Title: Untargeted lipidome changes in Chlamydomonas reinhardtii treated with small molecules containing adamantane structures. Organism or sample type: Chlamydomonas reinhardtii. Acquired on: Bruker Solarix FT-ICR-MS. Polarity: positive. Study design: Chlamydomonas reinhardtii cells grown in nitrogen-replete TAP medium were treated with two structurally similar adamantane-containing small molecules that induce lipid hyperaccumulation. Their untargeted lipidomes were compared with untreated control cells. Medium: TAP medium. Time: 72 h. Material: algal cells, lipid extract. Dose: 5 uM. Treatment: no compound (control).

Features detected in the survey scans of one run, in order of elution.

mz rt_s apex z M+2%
764.409 1267 9.3e6 - -
190.646 1267 9.3e6 - -
502.256 1267 9.2e6 3 -
502.390 1267 8.4e6 - -
376.972 1267 6.7e6 - -
502.355 1267 5.1e6 - -
190.888 1267 3.2e6 - -
376.707 1267 3.2e6 2 -
830.269 1267 2.4e6 - -
301.374 1267 2.4e6 - -
377.008 1267 2.1e6 - -
2255.197 1268 6.0e6 1 -
152.515 1268 5.9e6 - -
152.512 1268 4.5e6 - -
2250.827 1268 4.3e6 - -
190.894 1268 2.7e6 - -
152.518 1268 2.4e6 - -
190.646 1268 9.9e6 - -
502.328 1268 6.0e6 - -
2250.342 1268 3.7e6 - -
762.787 1268 2.5e6 - -
1574.734 1268 2.2e6 1 -
254.512 1269 9.9e6 - -
376.722 1269 7.9e6 2 -
753.643 1269 3.1e6 - -
502.233 1269 2.3e6 - -
1944.683 1270 2.9e6 - -
376.763 1270 2.2e6 - -
190.623 1270 7.9e6 - -
762.210 1270 7.0e6 - -
754.878 1270 5.6e6 - -
762.740 1270 4.2e6 - -
376.985 1270 4.1e6 - -
152.505 1271 1.1e7 - -
301.591 1271 2.1e6 - -
1126.422 1271 2.1e6 - -
1509.097 1272 1.1e7 - -
502.662 1272 5.2e6 - -
301.391 1272 2.7e6 - -
762.653 1272 9.0e6 - -
376.735 1272 4.5e6 - -
382.244 1273 9.3e6 - -
753.821 1273 8.1e6 - -
152.503 1273 6.0e6 - -
754.936 1273 3.8e6 - -
415.308 1273 3.0e6 2 -
1125.689 1273 2.8e6 - -
767.408 1273 2.4e6 - -
646.410 1273 2.1e6 - -
502.708 1273 2.0e6 - -
382.265 1273 2.0e6 - -
763.600 1274 6.8e6 - -
502.684 1274 3.6e6 - -
152.500 1274 3.3e6 - -
832.362 1274 3.1e6 - -
1574.995 1274 2.9e6 - -
254.514 1274 1.1e7 - -
754.532 1274 9.7e6 - -
502.386 1274 8.3e6 3 -
254.530 1274 6.9e6 - -
152.516 1274 5.8e6 - -
763.247 1274 5.6e6 - -
761.470 1274 4.2e6 - -
2250.641 1274 2.2e6 - -
754.148 1274 2.2e6 - -
1505.305 1274 2.0e6 - -
415.320 1274 1.9e6 2 -
190.882 1275 3.4e6 - -
805.479 1275 2.8e6 - -
805.503 1275 2.7e6 - -
830.270 1275 2.5e6 - -
762.758 1275 2.3e6 1 -
415.300 1275 2.2e6 2 -
765.412 1275 2.1e6 - -
804.336 1275 2.0e6 - -
830.716 1275 2.0e6 - -
754.509 1276 1.1e7 1 11
152.506 1276 9.5e6 - -
152.509 1276 6.1e6 - -
805.526 1276 3.1e6 - -
1944.656 1276 2.8e6 - -
2256.159 1276 2.8e6 - -
254.499 1277 1.1e7 - -
754.484 1277 1.1e7 - -
762.201 1277 5.8e6 2 -
152.510 1277 5.5e6 - -
763.283 1277 5.0e6 - -
1927.963 1277 4.1e6 - -
377.242 1277 2.2e6 2 -
767.426 1278 5.8e6 - -
805.497 1278 3.2e6 - -
754.989 1278 2.8e6 - -
754.595 1278 7.6e6 - -
254.506 1278 7.2e6 - -
503.092 1278 3.7e6 - -
755.098 1278 3.1e6 - -
502.372 1278 2.2e6 - -
803.524 1279 1.1e7 1 -
381.756 1279 1.0e7 - -
753.961 1279 1.0e7 - -
1932.116 1279 5.4e6 - -
755.534 1279 3.8e6 1 -
1923.824 1279 3.0e6 - -
754.194 1279 2.5e6 2 -
1509.494 1280 1.1e7 - -
767.451 1280 7.1e6 - -
381.221 1280 6.9e6 - -
767.387 1280 6.1e6 1 -
804.545 1280 3.8e6 - -
1506.095 1280 3.8e6 - -
798.542 1280 4.0e6 1 -
1511.428 1280 3.0e6 1 67
646.909 1280 2.4e6 - -
254.167 1281 7.5e6 - -
762.299 1282 7.7e6 - -
1513.780 1283 5.9e6 - -
767.338 1283 3.7e6 1 -
768.455 1283 3.0e6 - -
768.431 1283 3.0e6 - -
1670.959 1283 2.3e6 1 -
926.550 1284 8.9e6 1 -
926.454 1284 3.7e6 1 -
2255.162 1284 3.1e6 - -
1696.972 1284 2.1e6 1 -
754.969 1284 1.9e6 - -
1936.286 1284 6.0e6 - -
952.460 1284 5.2e6 1 21
797.433 1284 2.8e6 - -
788.439 1284 2.1e6 1 -
796.546 1285 8.0e6 1 -
952.395 1285 5.6e6 1 18
788.502 1285 2.4e6 - -
476.251 1285 2.0e6 2 -
788.484 1286 7.2e6 - -
1940.482 1286 4.7e6 - -
926.390 1286 4.2e6 1 -
1698.984 1286 3.0e6 - -
646.991 1286 2.3e6 - -
790.504 1286 2.1e6 - -
647.462 1286 2.0e6 - -
796.532 1286 1.1e7 - -
926.510 1286 6.8e6 1 -
796.430 1286 5.6e6 - -
2256.176 1286 3.3e6 - -
398.252 1286 3.2e6 - -
953.498 1287 2.3e6 1 -
796.477 1288 5.9e6 - -
1514.881 1288 5.3e6 - -
1510.138 1288 3.5e6 - -
789.487 1288 3.4e6 - -
1699.988 1288 2.7e6 1 -
647.112 1288 2.2e6 - -
797.498 1288 3.1e6 - -
698.479 1288 2.5e6 - -
832.567 1289 1.1e7 - -
833.543 1289 6.1e6 1 -
832.438 1289 4.9e6 1 18
833.495 1289 4.6e6 1 -
805.500 1289 4.0e6 - -
1510.343 1289 3.0e6 1 100
797.513 1289 2.6e6 - -
1698.867 1289 2.3e6 - -
647.065 1289 1.9e6 - -
2257.167 1290 4.6e6 1 -
805.532 1290 4.5e6 1 31
755.475 1290 4.3e6 2 -
805.461 1290 2.9e6 - -
586.442 1290 2.7e6 1 -
805.412 1290 2.5e6 1 -
1512.518 1290 9.4e6 3 -
382.261 1290 7.7e6 2 -
382.748 1290 7.5e6 2 -
769.399 1290 6.0e6 1 -
585.421 1290 5.6e6 1 15
1511.148 1290 5.6e6 1 -
755.390 1290 5.5e6 2 -
2257.199 1290 4.5e6 1 -
769.353 1290 4.4e6 - -
1513.524 1290 3.4e6 3 -
416.259 1290 3.4e6 2 -
1517.907 1290 3.3e6 1 -
755.597 1290 3.1e6 2 -
254.836 1290 2.6e6 3 -
1515.460 1290 2.6e6 3 -
191.129 1290 2.4e6 - -
1516.465 1290 2.1e6 3 -
254.858 1290 2.1e6 - -
384.711 1290 2.0e6 2 -
832.539 1291 9.4e6 - -
769.465 1291 6.8e6 1 -
382.286 1291 5.9e6 2 -
585.374 1291 3.1e6 1 -
254.864 1291 2.8e6 3 -
764.314 1292 7.8e6 1 -
382.276 1292 5.7e6 1 -
764.609 1292 3.7e6 - -
254.848 1292 2.2e6 - -
1578.913 1292 3.4e6 - -
254.845 1292 2.9e6 - -
647.214 1292 2.9e6 - -
2259.168 1292 2.3e6 - -
766.575 1292 2.0e6 - -
798.444 1293 6.4e6 - -
399.260 1293 3.8e6 2 -
790.502 1293 3.4e6 - -
770.356 1293 2.1e6 - -
762.445 1294 1.1e7 1 -
798.491 1294 7.7e6 1 18
769.440 1294 7.6e6 1 11
799.528 1294 4.3e6 1 -
647.191 1294 2.9e6 - -
767.472 1294 2.5e6 - -
798.561 1294 9.8e6 1 18
832.420 1294 6.9e6 1 -
769.418 1294 5.1e6 - -
1940.441 1294 4.4e6 - -
1579.914 1294 3.0e6 - -
832.465 1295 4.6e6 1 -
799.447 1295 3.0e6 1 -
416.225 1295 2.2e6 2 -
832.369 1296 4.9e6 1 -
585.426 1297 2.9e6 - -
791.503 1298 4.3e6 - -
739.473 1300 4.8e6 - -
738.445 1301 1.1e7 1 15
369.228 1301 2.9e6 2 -
738.392 1302 7.4e6 1 12
762.468 1302 8.1e6 - -
762.445 1302 5.7e6 - -
765.345 1302 4.0e6 1 -
767.489 1302 3.6e6 - -
464.281 1303 7.1e6 2 -
798.523 1303 6.0e6 - -
769.441 1303 5.5e6 - -
769.417 1303 4.5e6 1 23
1484.512 1303 3.4e6 1 54
1648.972 1303 2.9e6 1 66
1484.823 1304 1.0e7 1 48
1839.026 1304 3.9e6 1 64
806.560 1304 2.7e6 - -
724.449 1304 2.6e6 - -
395.261 1304 3.1e6 - -
1944.705 1304 2.9e6 - -
1489.880 1304 2.4e6 1 -
1515.799 1305 6.2e6 - -
464.292 1305 6.0e6 2 -
464.332 1305 3.5e6 2 -
1351.845 1305 2.1e6 1 60
254.853 1305 1.9e6 - -
464.272 1306 8.7e6 2 -
928.340 1306 6.7e6 1 20
1517.810 1306 3.5e6 1 -
770.445 1306 2.6e6 1 -
600.449 1306 2.5e6 - -
309.528 1306 2.5e6 3 -
309.514 1306 2.2e6 3 -
871.587 1306 2.0e6 1 -
191.126 1306 5.0e6 - -
798.540 1306 3.3e6 - -
1674.462 1307 6.8e6 1 59
600.434 1307 2.5e6 - -
837.397 1307 2.4e6 2 -
1515.669 1307 2.4e6 1 53
1674.694 1308 6.6e6 1 56
382.779 1308 3.4e6 - -
254.826 1308 2.7e6 - -
1516.466 1308 2.3e6 3 -
382.310 1308 2.3e6 2 -
668.508 1308 1.9e6 1 -
254.839 1308 9.8e6 3 -
2422.334 1308 2.8e6 1 -
756.450 1308 2.3e6 - -
2340.397 1308 2.0e6 1 -
152.908 1309 3.7e6 - -
2340.902 1309 2.3e6 1 -
2257.327 1310 7.5e6 1 -
585.423 1310 6.7e6 1 -
1701.009 1310 4.8e6 1 -
255.159 1310 2.7e6 - -
756.895 1310 2.1e6 - -
805.511 1310 1.1e7 1 -
1511.222 1310 9.7e6 1 37
805.538 1310 9.0e6 1 24
755.474 1310 8.0e6 2 -
255.176 1310 5.2e6 3 -
805.411 1310 3.7e6 1 -
585.404 1310 3.3e6 - -
1700.884 1310 3.0e6 - -
255.194 1310 2.5e6 - -
402.744 1310 2.4e6 2 -
832.438 1311 1.1e7 1 -
191.130 1311 1.1e7 - -
805.467 1311 8.7e6 1 19
416.259 1311 7.7e6 2 -
1927.978 1311 5.3e6 - -
152.908 1311 4.4e6 - -
764.700 1311 3.0e6 - -
1510.119 1311 2.8e6 - -
383.258 1311 2.6e6 - -
1537.688 1311 2.3e6 - -
416.287 1311 2.3e6 2 -
503.716 1311 2.1e6 3 -
152.903 1311 2.0e6 - -
191.385 1311 1.9e6 - -
755.602 1312 1.2e7 2 -
1510.325 1312 8.2e6 - -
191.140 1312 7.2e6 - -
1511.367 1312 6.7e6 1 28
255.171 1312 6.5e6 3 -
755.443 1312 6.3e6 2 -
503.764 1312 5.7e6 3 -
832.376 1312 5.0e6 1 -
382.782 1312 4.4e6 2 -
191.380 1312 4.4e6 - -
416.275 1312 4.0e6 2 -
755.566 1312 3.4e6 2 -
1536.508 1312 3.4e6 1 55
255.182 1312 3.3e6 - -
1518.915 1312 2.6e6 - -
1700.701 1312 2.5e6 1 -
503.669 1312 2.1e6 3 -
503.625 1312 2.1e6 3 -
755.339 1312 1.9e6 2 -
1536.865 1312 1.1e7 - -
1513.114 1312 7.3e6 1 -
790.407 1312 6.9e6 1 -
395.240 1312 6.6e6 2 -
254.865 1312 5.7e6 3 -
382.723 1312 4.8e6 2 -
1940.496 1312 4.7e6 - -
191.377 1312 4.7e6 - -
766.326 1312 4.1e6 - -
1701.887 1312 3.2e6 - -
395.254 1312 2.7e6 2 -
764.722 1312 2.6e6 2 -
766.586 1312 2.5e6 - -
191.136 1313 9.8e6 - -
254.827 1313 7.5e6 3 -
152.906 1313 3.6e6 - -
724.353 1313 2.0e6 1 -
764.764 1313 2.0e6 - -
254.831 1314 9.4e6 3 -
382.763 1314 8.7e6 - -
191.126 1314 5.1e6 - -
254.860 1314 3.6e6 - -
1580.669 1314 3.4e6 - -
152.912 1314 2.9e6 - -
1054.572 1314 2.2e6 1 52
191.121 1314 2.0e6 - -
1510.296 1314 5.5e6 - -
755.453 1314 4.5e6 - -
1929.144 1314 4.2e6 1 -
923.395 1314 3.1e6 1 46
2301.892 1314 2.0e6 - -
724.442 1315 1.1e7 1 -
1537.774 1315 3.9e6 - -
924.489 1315 3.8e6 1 26
362.229 1315 3.4e6 2 -
765.625 1315 2.8e6 - -
362.241 1315 1.9e6 - -
764.610 1316 4.5e6 - -
1929.643 1316 3.2e6 - -
2346.132 1316 2.8e6 - -
1930.045 1316 2.7e6 - -
764.668 1316 2.7e6 - -
1006.517 1316 2.3e6 1 -
724.461 1317 1.1e7 1 -
834.329 1317 6.8e6 1 17
1580.471 1317 6.3e6 1 61
923.487 1317 5.0e6 - -
1006.627 1317 4.6e6 1 27
2345.372 1317 4.6e6 1 54
417.263 1317 4.5e6 2 -
765.307 1317 3.6e6 - -
278.164 1317 2.4e6 3 -
417.247 1318 8.5e6 2 -
1936.302 1318 6.0e6 - -
903.498 1318 5.6e6 1 -
1932.131 1318 5.4e6 - -
1487.947 1318 3.0e6 1 -
837.496 1318 2.7e6 - -
949.533 1318 2.2e6 1 -
278.176 1318 2.1e6 3 -
724.397 1318 6.8e6 1 13
903.445 1318 4.9e6 1 -
417.257 1318 4.7e6 2 -
1684.992 1318 2.8e6 1 55
921.541 1318 2.8e6 1 -
417.296 1318 2.3e6 2 -
764.344 1319 6.6e6 - -
1667.964 1319 4.3e6 1 62
1650.945 1319 2.9e6 1 44
917.511 1319 2.2e6 1 -
395.262 1319 4.0e6 - -
923.428 1319 2.4e6 1 -
1685.872 1319 2.3e6 - -
792.525 1319 2.0e6 - -
740.509 1320 6.9e6 1 -
929.513 1320 3.2e6 - -
740.460 1321 3.5e6 1 -
